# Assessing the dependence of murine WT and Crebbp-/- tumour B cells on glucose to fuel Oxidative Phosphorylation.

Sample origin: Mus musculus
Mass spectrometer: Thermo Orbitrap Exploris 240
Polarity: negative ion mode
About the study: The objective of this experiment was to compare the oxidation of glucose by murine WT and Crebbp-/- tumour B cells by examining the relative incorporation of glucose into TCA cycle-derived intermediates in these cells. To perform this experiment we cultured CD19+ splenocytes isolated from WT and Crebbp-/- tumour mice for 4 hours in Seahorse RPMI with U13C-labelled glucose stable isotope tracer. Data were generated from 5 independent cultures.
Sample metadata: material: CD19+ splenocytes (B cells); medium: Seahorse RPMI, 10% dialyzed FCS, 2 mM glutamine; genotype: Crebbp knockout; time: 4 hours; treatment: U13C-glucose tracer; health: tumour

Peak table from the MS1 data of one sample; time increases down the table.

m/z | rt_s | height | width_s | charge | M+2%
145.098 | 729 | 4.3e4 | 13 | - | -
80.965 | 734 | 7.2e5 | 39 | - | -
272.883 | 734 | 6.2e5 | 8 | - | -
73.030 | 734 | 4.4e5 | 23 | - | -
117.929 | 734 | 4.4e5 | 4 | - | -
123.946 | 734 | 3.0e5 | 8 | - | -
192.911 | 734 | 2.6e5 | 8 | - | -
114.934 | 734 | 1.9e5 | 4 | - | -
273.883 | 734 | 1.1e5 | 9 | - | -
196.903 | 734 | 1.1e5 | 7 | - | -
118.927 | 734 | 1.0e5 | 8 | - | -
350.860 | 734 | 8.0e4 | 24 | - | -
196.910 | 734 | 7.5e4 | 8 | - | -
196.905 | 734 | 7.0e4 | 6 | - | -
202.079 | 738 | 6.7e5 | 124 | - | -
81.046 | 739 | 6.0e5 | 15 | - | -
235.954 | 741 | 6.1e4 | 152 | - | -
273.883 | 742 | 8.4e4 | 4 | - | -
91.022 | 744 | 4.7e5 | 18 | - | -
377.142 | 744 | 6.4e4 | 235 | - | -
165.058 | 745 | 7.7e4 | 7 | - | -
232.925 | 749 | 9.7e4 | 164 | - | -
81.046 | 750 | 5.8e5 | 6 | - | -
272.883 | 750 | 4.5e5 | 5 | - | -
117.929 | 750 | 3.6e5 | 4 | - | -
192.911 | 750 | 2.1e5 | 5 | - | -
114.934 | 750 | 1.5e5 | 4 | - | -
118.927 | 750 | 8.6e4 | 4 | - | -
196.903 | 750 | 7.5e4 | 13 | - | -
73.030 | 751 | 4.5e5 | 6 | - | -
118.051 | 752 | 3.7e4 | 255 | - | -
271.081 | 753 | 9.4e4 | 13 | - | -
362.148 | 753 | 7.9e4 | 13 | - | -
309.028 | 753 | 4.3e4 | 13 | - | -
169.098 | 754 | 3.5e5 | 238 | 1 | -
154.947 | 754 | 1.8e5 | 149 | - | -
229.062 | 754 | 1.5e5 | 12 | - | -
295.034 | 754 | 7.8e4 | 12 | - | -
347.216 | 754 | 4.0e4 | 8 | - | -
174.101 | 754 | 3.9e4 | 11 | - | -
81.046 | 754 | 5.8e5 | 28 | - | -
195.086 | 754 | 2.9e5 | 13 | 1 | -
131.083 | 754 | 2.1e5 | 12 | - | -
293.063 | 754 | 1.4e5 | 13 | - | -
235.079 | 754 | 1.2e5 | 12 | - | -
369.198 | 754 | 6.4e4 | 7 | - | -
331.010 | 754 | 4.9e4 | 12 | - | -
384.192 | 755 | 1.6e5 | 13 | 1 | -
178.060 | 755 | 8.8e4 | 12 | - | -
165.058 | 755 | 8.6e4 | 13 | - | -
381.203 | 755 | 8.6e4 | 221 | - | -
335.026 | 755 | 5.0e4 | 14 | - | -
301.051 | 755 | 4.3e4 | 13 | - | -
315.045 | 756 | 6.4e4 | 13 | - | -
343.063 | 756 | 5.4e4 | 22 | - | -
173.958 | 758 | 9.6e4 | 158 | - | -
96.977 | 758 | 9.5e4 | 284 | - | -
174.955 | 758 | 6.6e4 | 142 | - | -
293.176 | 763 | 5.1e4 | 223 | - | -
240.022 | 765 | 8.3e4 | 223 | - | -
227.092 | 768 | 3.8e4 | 320 | - | -
74.025 | 769 | 1.3e5 | 13 | - | -
73.030 | 779 | 4.1e5 | 8 | - | -
74.025 | 782 | 1.4e5 | 13 | - | -
81.046 | 783 | 5.8e5 | 8 | - | -
80.965 | 785 | 7.0e5 | 15 | - | -
91.022 | 785 | 4.6e5 | 11 | - | -
117.929 | 785 | 1.6e5 | 4 | - | -
114.934 | 785 | 6.2e4 | 5 | - | -
73.030 | 786 | 4.4e5 | 16 | - | -
170.997 | 787 | 4.1e5 | 96 | - | -
239.140 | 787 | 2.0e5 | 322 | - | -
165.058 | 787 | 8.1e4 | 53 | - | -
74.994 | 787 | 4.7e4 | 229 | - | -
81.046 | 791 | 5.5e5 | 17 | - | -
195.906 | 792 | 5.6e5 | 4 | - | -
272.883 | 792 | 3.3e5 | 4 | - | -
117.929 | 792 | 2.8e5 | 3 | - | -
192.911 | 792 | 1.9e5 | 4 | - | -
114.934 | 792 | 1.2e5 | 4 | - | -
196.903 | 792 | 7.1e4 | 6 | - | -
273.883 | 792 | 6.8e4 | 5 | - | -
118.927 | 792 | 6.8e4 | 6 | - | -
196.904 | 792 | 5.1e4 | 5 | - | -
74.025 | 793 | 1.4e5 | 10 | - | -
91.022 | 794 | 4.5e5 | 5 | - | -
162.960 | 795 | 7.1e4 | 59 | - | -
91.022 | 797 | 4.9e5 | 10 | - | -
266.038 | 801 | 7.1e4 | 214 | - | -
190.919 | 801 | 4.1e4 | 118 | - | -
272.883 | 803 | 1.8e5 | 4 | - | -
117.929 | 803 | 1.1e5 | 5 | - | -
114.934 | 803 | 5.3e4 | 5 | - | -
273.883 | 803 | 4.7e4 | 5 | - | -
74.025 | 805 | 1.5e5 | 8 | - | -
73.030 | 808 | 4.1e5 | 5 | - | -
91.022 | 809 | 4.6e5 | 5 | - | -
193.026 | 809 | 6.2e4 | 7 | - | -
191.020 | 811 | 6.7e5 | 13 | - | -
164.939 | 813 | 6.6e4 | 169 | - | -
312.904 | 813 | 3.8e4 | 112 | - | -
81.046 | 814 | 5.2e5 | 25 | - | -
73.030 | 816 | 4.2e5 | 7 | - | -
80.965 | 819 | 7.2e5 | 63 | - | -
90.971 | 823 | 5.5e5 | 104 | - | -
191.020 | 824 | 5.7e5 | 16 | - | -
406.902 | 824 | 1.0e5 | 95 | - | -
305.994 | 825 | 1.0e5 | 180 | - | -
165.058 | 826 | 7.0e4 | 16 | - | -
74.025 | 828 | 1.3e5 | 6 | - | -
73.030 | 829 | 4.2e5 | 35 | - | -
114.934 | 829 | 6.2e4 | 6 | - | -
355.098 | 829 | 4.0e4 | 219 | - | -
165.058 | 834 | 6.6e4 | 5 | - | -
74.025 | 837 | 1.4e5 | 9 | - | -
165.058 | 838 | 6.5e4 | 4 | - | -
165.058 | 841 | 7.6e4 | 8 | - | -
162.960 | 842 | 8.4e4 | 24 | - | -
81.046 | 844 | 4.8e5 | 25 | - | -
195.906 | 844 | 3.1e5 | 4 | - | -
117.929 | 844 | 2.9e5 | 4 | - | -
272.883 | 844 | 1.9e5 | 4 | - | -
114.934 | 844 | 1.4e5 | 4 | - | -
192.911 | 844 | 1.1e5 | 4 | - | -
118.927 | 844 | 8.1e4 | 5 | - | -
250.948 | 846 | 1.9e5 | 118 | - | -
162.960 | 846 | 8.9e4 | 7 | - | -
74.025 | 847 | 1.4e5 | 10 | - | -
250.037 | 847 | 7.5e4 | 238 | - | -
328.925 | 848 | 1.3e5 | 119 | - | -
168.961 | 848 | 4.8e4 | 89 | - | -
117.929 | 850 | 3.2e5 | 4 | - | -
114.934 | 850 | 1.5e5 | 7 | - | -
118.918 | 850 | 7.4e4 | 4 | - | -
91.022 | 851 | 4.9e5 | 48 | - | -
165.058 | 851 | 7.2e4 | 5 | - | -
296.883 | 852 | 3.8e4 | 99 | - | -
74.025 | 854 | 1.3e5 | 8 | - | -
580.258 | 854 | 1.1e5 | 270 | - | -
162.960 | 854 | 9.4e4 | 5 | - | -
165.058 | 854 | 7.4e4 | 7 | - | -
94.993 | 857 | 3.3e5 | 88 | - | -
256.891 | 857 | 6.9e4 | 129 | - | -
172.970 | 859 | 1.1e5 | 124 | - | -
314.886 | 859 | 6.8e4 | 90 | - | -
91.022 | 860 | 5.0e5 | 4 | - | -
116.929 | 861 | 6.9e5 | 4 | - | -
165.058 | 861 | 7.0e4 | 6 | - | -
154.960 | 861 | 5.0e4 | 123 | - | -
117.929 | 863 | 3.9e5 | 4 | - | -
272.883 | 863 | 3.3e5 | 4 | - | -
192.911 | 863 | 2.2e5 | 4 | - | -
114.934 | 863 | 2.0e5 | 5 | - | -
118.918 | 863 | 1.7e5 | 4 | - | -
74.025 | 865 | 1.3e5 | 13 | - | -
73.030 | 866 | 4.1e5 | 9 | 1 | -
162.960 | 866 | 1.1e5 | 11 | - | -
165.058 | 867 | 6.4e4 | 4 | - | -
94.993 | 869 | 3.4e5 | 15 | - | -
354.878 | 871 | 4.4e4 | 84 | - | -
165.058 | 873 | 7.2e4 | 6 | - | -
73.030 | 874 | 4.1e5 | 14 | - | -
74.025 | 874 | 1.4e5 | 11 | - | -
371.966 | 876 | 4.4e4 | 137 | - | -
162.960 | 877 | 2.2e5 | 12 | - | -
206.047 | 878 | 1.9e5 | 253 | 1 | -
254.919 | 878 | 1.1e5 | 115 | - | -
194.952 | 878 | 1.0e5 | 97 | - | -
91.022 | 879 | 4.9e5 | 19 | - | -
156.943 | 879 | 2.4e5 | 211 | - | -
280.873 | 879 | 6.2e4 | 31 | - | -
94.993 | 882 | 3.7e5 | 11 | - | -
362.855 | 882 | 3.9e4 | 21 | - | -
195.906 | 883 | 3.5e5 | 4 | - | -
272.883 | 883 | 2.0e5 | 4 | - | -
117.929 | 883 | 1.5e5 | 4 | - | -
192.911 | 883 | 1.1e5 | 5 | - | -
114.934 | 883 | 6.6e4 | 8 | - | -
411.958 | 885 | 5.1e4 | 44 | - | -
196.936 | 886 | 9.7e4 | 48 | - | -
346.845 | 886 | 6.0e4 | 22 | - | -
290.029 | 887 | 8.7e4 | 34 | - | -
294.911 | 887 | 5.1e4 | 50 | - | -
180.958 | 888 | 5.6e4 | 34 | - | -
228.932 | 889 | 7.7e5 | 10 | - | -
235.904 | 889 | 4.7e4 | 22 | - | -
222.915 | 890 | 3.2e5 | 65 | - | -
262.907 | 890 | 3.0e5 | 25 | - | -
234.945 | 890 | 7.0e4 | 25 | - | -
255.901 | 890 | 5.1e4 | 16 | - | -
521.956 | 890 | 4.1e4 | 19 | - | -
312.011 | 891 | 2.1e5 | 27 | 1 | -
272.019 | 891 | 1.1e5 | 66 | - | -
204.913 | 891 | 6.1e4 | 27 | - | -
244.906 | 892 | 8.7e4 | 17 | - | -
224.916 | 893 | 1.7e5 | 28 | - | -
288.887 | 893 | 7.7e4 | 16 | - | -
300.917 | 893 | 4.3e4 | 17 | - | -
328.879 | 894 | 2.8e5 | 17 | - | -
394.851 | 894 | 2.0e5 | 14 | - | -
264.908 | 894 | 1.5e5 | 18 | - | -
368.872 | 894 | 5.6e4 | 15 | - | -
246.930 | 894 | 5.1e4 | 25 | - | -
308.883 | 894 | 5.1e4 | 11 | - | -
393.852 | 894 | 3.9e4 | 7 | - | -
238.913 | 894 | 3.9e4 | 9 | - | -
434.843 | 895 | 1.5e5 | 12 | - | -
417.975 | 895 | 1.1e5 | 15 | - | -
350.870 | 895 | 9.4e4 | 9 | - | -
310.878 | 895 | 8.6e4 | 15 | - | -
304.901 | 895 | 7.6e4 | 12 | - | -
115.004 | 895 | 6.8e4 | 4 | - | -
332.901 | 895 | 6.5e4 | 9 | - | -
320.874 | 895 | 5.6e4 | 10 | - | -
426.838 | 895 | 5.1e4 | 7 | - | -
341.869 | 895 | 4.8e4 | 13 | - | -
523.940 | 895 | 3.8e4 | 6 | - | -
373.856 | 895 | 3.8e4 | 6 | - | -
291.895 | 895 | 2.6e5 | 8 | - | -
370.872 | 895 | 1.6e5 | 9 | - | -
377.983 | 895 | 1.5e5 | 21 | - | -
436.844 | 895 | 1.4e5 | 10 | - | -
500.815 | 895 | 1.3e5 | 9 | - | -
416.842 | 895 | 9.7e4 | 10 | - | -
483.947 | 895 | 7.5e4 | 9 | - | -
589.911 | 895 | 7.1e4 | 9 | - | -
611.956 | 895 | 6.7e4 | 8 | - | -
456.834 | 895 | 5.3e4 | 9 | - | -
361.865 | 895 | 4.7e4 | 7 | - | -
479.820 | 895 | 4.3e4 | 8 | - | -
553.798 | 895 | 4.0e4 | 7 | - | -
447.833 | 895 | 3.9e4 | 6 | - | -
311.891 | 896 | 2.7e5 | 8 | - | -
397.859 | 896 | 2.5e5 | 7 | - | -
372.893 | 896 | 1.0e5 | 9 | - | -
258.909 | 896 | 8.4e4 | 10 | - | -
330.880 | 896 | 7.4e4 | 13 | - | -
670.755 | 896 | 7.1e4 | 8 | - | -
606.780 | 896 | 7.1e4 | 7 | - | -
355.872 | 896 | 7.0e4 | 8 | - | -
458.826 | 896 | 6.5e4 | 7 | - | -
522.806 | 896 | 4.8e4 | 7 | - | -
336.888 | 896 | 4.5e4 | 7 | - | -
446.834 | 896 | 4.4e4 | 7 | - | -
629.904 | 896 | 4.4e4 | 7 | - | -
210.080 | 896 | 4.0e4 | 8 | - | -
344.877 | 897 | 2.8e5 | 8 | - | -
364.873 | 897 | 2.7e5 | 9 | - | -
417.855 | 897 | 2.6e5 | 7 | 1 | -
576.802 | 897 | 1.5e5 | 8 | 1 | -
470.837 | 897 | 1.5e5 | 8 | - | -
376.865 | 897 | 1.4e5 | 7 | - | -
323.883 | 897 | 8.9e4 | 7 | - | -
120.972 | 897 | 8.6e4 | 36 | - | -
564.791 | 897 | 8.5e4 | 7 | - | -
478.858 | 897 | 6.8e4 | 9 | - | -
373.885 | 897 | 6.4e4 | 9 | - | -
409.867 | 897 | 5.7e4 | 6 | - | -
356.885 | 897 | 5.1e4 | 7 | - | -
389.870 | 897 | 5.0e4 | 7 | - | -
303.903 | 897 | 4.4e4 | 10 | - | -
331.894 | 897 | 4.3e4 | 7 | - | -
476.837 | 897 | 3.9e4 | 6 | - | -
450.841 | 898 | 2.9e5 | 7 | - | -
556.806 | 898 | 2.0e5 | 7 | - | -
503.824 | 898 | 1.7e5 | 6 | - | -
609.788 | 898 | 1.5e5 | 8 | - | -
396.861 | 898 | 1.4e5 | 6 | - | -
449.843 | 898 | 1.0e5 | 7 | - | -
629.784 | 898 | 9.6e4 | 9 | - | -
588.794 | 898 | 8.7e4 | 9 | - | -
555.807 | 898 | 8.5e4 | 8 | - | -
735.747 | 898 | 8.4e4 | 10 | - | -
419.866 | 898 | 8.1e4 | 7 | - | -
408.854 | 898 | 7.8e4 | 7 | - | -
384.876 | 898 | 7.7e4 | 10 | - | -
482.829 | 898 | 7.3e4 | 8 | - | -
333.899 | 898 | 7.2e4 | 8 | - | -
505.835 | 898 | 6.8e4 | 9 | - | -
375.869 | 898 | 6.2e4 | 10 | - | -
788.732 | 898 | 5.9e4 | 8 | - | -
366.884 | 898 | 5.9e4 | 8 | - | -
598.796 | 898 | 5.3e4 | 7 | - | -
548.817 | 898 | 5.0e4 | 4 | - | -
87.020 | 898 | 4.9e4 | 424 | - | -
611.799 | 898 | 4.7e4 | 6 | - | -
853.704 | 898 | 4.7e4 | 4 | - | -
693.770 | 898 | 4.4e4 | 6 | - | -
523.820 | 899 | 1.7e5 | 8 | - | -
98.967 | 899 | 1.1e5 | 540 | - | -
715.753 | 899 | 1.1e5 | 8 | - | -
641.776 | 899 | 1.1e5 | 6 | - | -
452.852 | 899 | 1.0e5 | 11 | - | -
694.758 | 899 | 9.0e4 | 7 | - | -
682.766 | 899 | 9.0e4 | 8 | - | -
630.785 | 899 | 8.3e4 | 7 | - | -
386.881 | 899 | 8.2e4 | 5 | - | -
429.847 | 899 | 7.8e4 | 6 | - | -
591.803 | 899 | 7.6e4 | 7 | - | -
768.735 | 899 | 6.8e4 | 9 | - | -
714.754 | 899 | 6.5e4 | 7 | - | -
399.870 | 899 | 6.1e4 | 7 | - | -
673.765 | 899 | 5.4e4 | 7 | - | -
608.789 | 899 | 5.3e4 | 6 | - | -
726.748 | 899 | 4.2e4 | 5 | - | -
738.082 | 899 | 4.2e4 | 6 | - | -
662.771 | 900 | 1.5e5 | 7 | - | -
716.756 | 900 | 1.0e5 | 9 | - | -
558.817 | 900 | 7.9e4 | 8 | - | -
800.726 | 900 | 7.5e4 | 9 | - | -
681.434 | 900 | 7.3e4 | 8 | - | -
538.820 | 900 | 7.2e4 | 6 | - | -
661.772 | 900 | 6.1e4 | 9 | - | -
765.408 | 900 | 5.7e4 | 6 | - | -
644.785 | 900 | 5.1e4 | 6 | - | -
651.779 | 900 | 4.8e4 | 6 | - | -
620.783 | 900 | 4.7e4 | 7 | - | -
786.732 | 900 | 4.4e4 | 5 | - | -
697.767 | 900 | 3.8e4 | 6 | - | -
821.717 | 901 | 1.2e5 | 10 | 1 | -
730.087 | 901 | 5.3e4 | 6 | - | -
89.024 | 902 | 3.4e5 | 613 | - | -
96.988 | 902 | 3.4e5 | 4 | - | -
787.399 | 902 | 7.9e4 | 8 | - | -
747.740 | 902 | 6.4e4 | 8 | - | -
773.402 | 902 | 5.3e4 | 5 | - | -
702.759 | 902 | 4.6e4 | 7 | - | -
73.030 | 903 | 4.9e5 | 39 | - | -
661.450 | 903 | 7.9e4 | 8 | - | -
752.077 | 903 | 4.6e4 | 6 | - | -
836.051 | 903 | 4.3e4 | 8 | - | -
746.755 | 904 | 2.3e5 | 5 | - | -
732.759 | 904 | 1.0e5 | 6 | - | -
810.727 | 904 | 4.3e4 | 8 | - | -
81.046 | 905 | 5.2e5 | 46 | - | -
664.781 | 905 | 5.2e4 | 10 | - | -
720.765 | 905 | 3.7e4 | 6 | - | -
897.704 | 906 | 2.0e5 | 15 | - | -
873.711 | 907 | 1.9e5 | 10 | - | -
146.025 | 907 | 1.1e5 | 21 | - | -
226.929 | 907 | 1.0e5 | 5 | - | -
808.754 | 907 | 1.0e5 | 4 | - | -
724.773 | 907 | 4.1e5 | 17 | - | -
440.886 | 907 | 2.4e5 | 4 | - | -
727.779 | 907 | 2.2e5 | 13 | - | -
810.070 | 907 | 1.9e5 | 7 | - | -
312.011 | 907 | 1.6e5 | 5 | - | -
825.393 | 907 | 1.4e5 | 17 | - | -
165.058 | 907 | 1.3e5 | 92 | - | -
124.040 | 907 | 1.1e5 | 21 | - | -
403.876 | 907 | 6.3e4 | 10 | - | -
242.948 | 908 | 4.3e5 | 15 | - | -
400.849 | 908 | 3.4e5 | 6 | - | -
180.926 | 908 | 2.6e5 | 13 | - | -
270.929 | 908 | 2.5e5 | 12 | - | -
717.446 | 908 | 2.4e5 | 5 | - | -
895.368 | 908 | 2.3e5 | 18 | - | -
162.966 | 908 | 1.9e5 | 13 | - | -
710.117 | 908 | 1.8e5 | 8 | - | -
782.076 | 908 | 1.7e5 | 16 | - | -
747.788 | 908 | 1.7e5 | 10 | - | -
719.095 | 908 | 1.7e5 | 15 | - | -
682.123 | 908 | 1.5e5 | 8 | - | -
394.851 | 908 | 1.4e5 | 15 | - | -
354.892 | 908 | 1.2e5 | 11 | - | -
653.794 | 908 | 1.1e5 | 6 | - | -
692.781 | 908 | 8.7e4 | 17 | - | -
268.963 | 908 | 8.6e4 | 14 | - | -
81.046 | 909 | 5.9e5 | 77 | - | -
732.091 | 909 | 5.7e5 | 17 | - | -
877.707 | 909 | 5.0e5 | 18 | - | -
696.778 | 909 | 4.4e5 | 17 | - | -
758.753 | 909 | 4.3e5 | 11 | - | -
314.919 | 909 | 2.8e5 | 12 | - | -
91.637 | 909 | 2.4e5 | 5 | - | -
838.725 | 909 | 2.3e5 | 9 | - | -
101.989 | 909 | 2.3e5 | 16 | - | -
823.410 | 909 | 2.3e5 | 10 | - | -
526.841 | 909 | 2.2e5 | 10 | - | -
256.927 | 909 | 2.1e5 | 12 | - | -
852.719 | 909 | 2.0e5 | 14 | - | -
655.289 | 909 | 1.7e5 | 11 | - | -
82.974 | 909 | 1.6e5 | 12 | - | -
408.883 | 909 | 1.4e5 | 10 | - | -
730.785 | 909 | 1.4e5 | 16 | - | -
392.855 | 909 | 1.1e5 | 9 | - | -
402.883 | 909 | 9.7e4 | 6 | - | -
546.849 | 909 | 9.1e4 | 7 | - | -
803.744 | 909 | 7.6e4 | 19 | - | -
224.999 | 909 | 7.5e4 | 14 | - | -
269.958 | 909 | 7.0e4 | 13 | - | -
203.086 | 909 | 6.6e4 | 6 | - | -
82.085 | 909 | 5.8e4 | 19 | - | -
204.971 | 910 | 7.7e5 | 13 | - | -
176.976 | 910 | 6.6e5 | 11 | - | -
590.815 | 910 | 6.2e5 | 10 | - | -
601.806 | 910 | 6.1e5 | 16 | - | -
767.413 | 910 | 5.1e5 | 20 | - | -
838.056 | 910 | 4.6e5 | 20 | - | -
376.907 | 910 | 4.5e5 | 10 | - | -
